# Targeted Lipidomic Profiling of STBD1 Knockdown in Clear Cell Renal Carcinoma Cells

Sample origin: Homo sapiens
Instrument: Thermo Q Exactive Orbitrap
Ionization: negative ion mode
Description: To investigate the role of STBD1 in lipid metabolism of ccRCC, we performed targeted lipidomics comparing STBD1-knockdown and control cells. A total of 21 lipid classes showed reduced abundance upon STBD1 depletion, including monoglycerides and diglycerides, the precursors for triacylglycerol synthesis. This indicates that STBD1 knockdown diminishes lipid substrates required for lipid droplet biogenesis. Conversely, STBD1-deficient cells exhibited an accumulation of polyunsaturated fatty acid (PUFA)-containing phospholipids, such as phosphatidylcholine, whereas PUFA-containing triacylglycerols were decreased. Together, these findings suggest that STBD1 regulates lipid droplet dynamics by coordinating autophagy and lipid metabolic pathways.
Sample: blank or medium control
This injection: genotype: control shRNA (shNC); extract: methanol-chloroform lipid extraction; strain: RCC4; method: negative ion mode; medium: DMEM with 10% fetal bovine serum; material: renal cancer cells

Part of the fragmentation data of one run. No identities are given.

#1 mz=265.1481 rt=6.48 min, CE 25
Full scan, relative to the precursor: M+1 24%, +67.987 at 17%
168.038  8, 215.942  7, 219.844  15, 265.148  100

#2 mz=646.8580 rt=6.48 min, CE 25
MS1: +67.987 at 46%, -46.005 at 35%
102.955  76, 128.111  56, 147.960  54, 196.150  53, 238.879  56
238.932  100, 261.100  56, 273.158  56, 306.917  64, 590.481  64

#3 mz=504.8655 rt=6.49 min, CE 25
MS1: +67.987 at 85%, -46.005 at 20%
97.071  71, 138.018  75, 174.955  100, 245.916  82

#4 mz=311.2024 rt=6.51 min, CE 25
97.961  5, 146.960  12, 149.096  13, 174.955  100, 220.119  5
311.199  73

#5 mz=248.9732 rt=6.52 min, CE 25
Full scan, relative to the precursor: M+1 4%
112.984  1, 248.973  100

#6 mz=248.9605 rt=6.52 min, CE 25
112.984  100

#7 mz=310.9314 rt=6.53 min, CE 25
146.961  8, 149.096  5, 174.955  100

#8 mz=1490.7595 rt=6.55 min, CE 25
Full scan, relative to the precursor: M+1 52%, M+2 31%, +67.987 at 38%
281.018  64, 290.088  100, 1066.595  72, 1170.338  79

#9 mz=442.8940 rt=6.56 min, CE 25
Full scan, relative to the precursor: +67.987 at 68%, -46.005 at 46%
97.475  23, 97.481  30, 100.674  17, 102.956  100, 137.112  18
221.638  20, 244.591  19, 397.212  19, 406.531  25

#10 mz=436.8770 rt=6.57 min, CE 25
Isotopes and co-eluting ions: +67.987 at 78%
97.477  100, 104.018  59, 164.926  87, 187.086  57

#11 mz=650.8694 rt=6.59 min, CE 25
146.053  31, 174.956  100, 242.943  94, 310.931  43, 332.886  27
369.717  29, 648.856  27

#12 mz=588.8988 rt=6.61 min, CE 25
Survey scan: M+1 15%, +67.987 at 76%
112.984  100, 179.193  31, 248.960  50, 267.063  31, 299.359  33
307.777  30, 371.005  37, 579.502  31

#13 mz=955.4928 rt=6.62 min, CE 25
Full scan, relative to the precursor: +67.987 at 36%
183.092  22, 194.020  19, 229.223  19, 281.249  100, 327.233  26
402.332  20, 411.711  29, 723.412  22, 819.513  43

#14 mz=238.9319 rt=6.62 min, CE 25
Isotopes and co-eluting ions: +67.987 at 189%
102.955  100, 112.984  13, 147.068  10

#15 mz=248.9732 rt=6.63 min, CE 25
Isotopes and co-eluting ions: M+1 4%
112.984  2, 248.973  100

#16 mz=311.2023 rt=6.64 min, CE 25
87.003  6, 149.097  12, 174.955  100, 218.936  7, 299.908  6
311.198  57

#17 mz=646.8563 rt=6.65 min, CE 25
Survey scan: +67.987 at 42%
97.478  100, 142.407  28, 152.800  27, 238.931  26, 306.918  39
358.121  29

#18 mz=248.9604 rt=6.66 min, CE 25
112.984  100

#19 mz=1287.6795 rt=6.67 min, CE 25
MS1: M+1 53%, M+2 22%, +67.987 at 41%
87.007  26, 125.036  15, 290.088  100, 312.070  42, 366.656  16
390.387  16, 857.480  20, 1151.700  35, 1173.689  24

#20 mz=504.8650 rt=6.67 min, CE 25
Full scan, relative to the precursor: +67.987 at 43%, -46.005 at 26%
83.703  41, 84.317  41, 84.789  51, 97.480  69, 164.927  55
174.955  50, 232.915  100, 251.525  53, 451.567  45

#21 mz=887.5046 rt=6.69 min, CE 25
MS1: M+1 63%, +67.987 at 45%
152.995  15, 281.248  100, 283.243  22, 327.233  60, 345.391  12
454.669  10, 518.518  10, 564.977  12, 644.064  11, 819.514  44

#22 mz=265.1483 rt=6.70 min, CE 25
134.879  9, 219.846  19, 220.208  9, 265.148  100

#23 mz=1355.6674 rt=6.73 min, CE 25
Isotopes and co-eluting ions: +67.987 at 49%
110.869  59, 290.088  100, 539.931  60, 906.677  62

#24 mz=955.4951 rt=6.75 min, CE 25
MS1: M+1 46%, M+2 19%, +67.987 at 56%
99.866  34, 106.907  42, 281.247  47, 292.226  35, 428.093  33
581.058  79, 581.146  85, 702.228  43, 758.741  40, 819.520  100

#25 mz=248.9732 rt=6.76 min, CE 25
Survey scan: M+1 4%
112.984  1, 248.973  100

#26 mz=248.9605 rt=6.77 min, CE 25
112.984  100

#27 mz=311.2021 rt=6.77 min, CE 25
76.873  5, 137.920  6, 146.960  10, 149.096  11, 174.955  100
249.946  7, 293.214  8, 311.199  66

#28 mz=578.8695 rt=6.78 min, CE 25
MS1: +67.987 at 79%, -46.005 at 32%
88.798  31, 97.479  47, 102.955  75, 116.277  35, 238.932  100
492.935  33

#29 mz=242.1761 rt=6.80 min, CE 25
120.004  12, 146.960  32, 174.955  100, 242.176  89

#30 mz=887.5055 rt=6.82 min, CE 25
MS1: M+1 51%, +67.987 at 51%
81.877  21, 124.134  21, 281.248  93, 308.782  25, 327.233  42
376.294  24, 726.870  25, 819.514  100

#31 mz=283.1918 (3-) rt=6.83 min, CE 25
83.001  27, 97.474  28, 97.479  69, 106.836  29, 271.798  30
283.192  100, 285.663  29

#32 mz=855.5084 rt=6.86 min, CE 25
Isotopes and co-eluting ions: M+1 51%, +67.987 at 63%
110.146  12, 112.984  100, 150.863  12, 163.819  12, 198.802  13
282.761  14, 294.819  12, 341.273  12, 417.372  12, 823.922  14

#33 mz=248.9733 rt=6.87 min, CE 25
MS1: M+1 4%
112.984  2, 248.973  100

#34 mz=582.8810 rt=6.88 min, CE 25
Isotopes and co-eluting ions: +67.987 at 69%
78.768  15, 94.427  15, 97.477  30, 101.788  17, 141.494  17
174.956  100, 242.943  75, 300.482  18

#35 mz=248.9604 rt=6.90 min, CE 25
112.984  100

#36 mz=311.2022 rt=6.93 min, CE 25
77.945  5, 146.960  10, 149.097  13, 174.075  5, 174.955  100
188.870  5, 311.199  73

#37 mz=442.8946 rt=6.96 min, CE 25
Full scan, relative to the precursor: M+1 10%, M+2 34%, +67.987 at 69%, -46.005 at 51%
87.884  20, 102.955  100, 106.029  23, 112.984  26, 155.883  22
238.930  31

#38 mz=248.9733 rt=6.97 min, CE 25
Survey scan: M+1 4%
112.984  2, 248.973  100

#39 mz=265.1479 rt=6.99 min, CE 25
96.958  14, 97.476  14, 132.761  11, 164.652  11, 219.844  17
265.147  100

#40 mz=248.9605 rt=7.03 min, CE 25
112.984  100

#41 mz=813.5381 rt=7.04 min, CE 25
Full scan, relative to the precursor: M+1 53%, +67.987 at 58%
112.984  100, 165.036  5, 208.923  5, 587.633  6, 662.761  6
685.528  9

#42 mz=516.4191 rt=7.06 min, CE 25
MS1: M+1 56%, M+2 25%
183.833  85, 252.069  82, 411.292  100, 507.467  80

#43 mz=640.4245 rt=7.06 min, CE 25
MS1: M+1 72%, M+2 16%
100.932  54, 115.919  84, 158.975  100, 175.869  36, 310.758  36
449.704  40

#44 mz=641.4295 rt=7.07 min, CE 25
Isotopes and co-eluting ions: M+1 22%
127.956  45, 158.974  100, 357.705  44, 374.132  45

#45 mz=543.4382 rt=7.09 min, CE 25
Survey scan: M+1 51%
184.168  82, 359.102  73, 409.371  100, 471.032  82

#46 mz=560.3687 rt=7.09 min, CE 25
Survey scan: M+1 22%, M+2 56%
78.917  100, 97.478  69, 154.809  26, 165.320  23

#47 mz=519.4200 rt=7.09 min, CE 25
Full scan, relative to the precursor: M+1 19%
79.367  40, 97.479  100, 124.627  45, 200.147  40

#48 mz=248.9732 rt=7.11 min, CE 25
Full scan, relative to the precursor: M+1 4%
112.984  2, 248.973  100

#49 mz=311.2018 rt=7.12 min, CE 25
97.924  6, 146.960  8, 149.096  11, 174.955  100, 311.199  80

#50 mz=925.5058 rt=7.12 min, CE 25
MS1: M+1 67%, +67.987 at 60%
79.003  19, 241.011  53, 255.233  34, 303.233  59, 391.226  44
857.514  100

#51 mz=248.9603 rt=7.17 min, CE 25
112.984  100
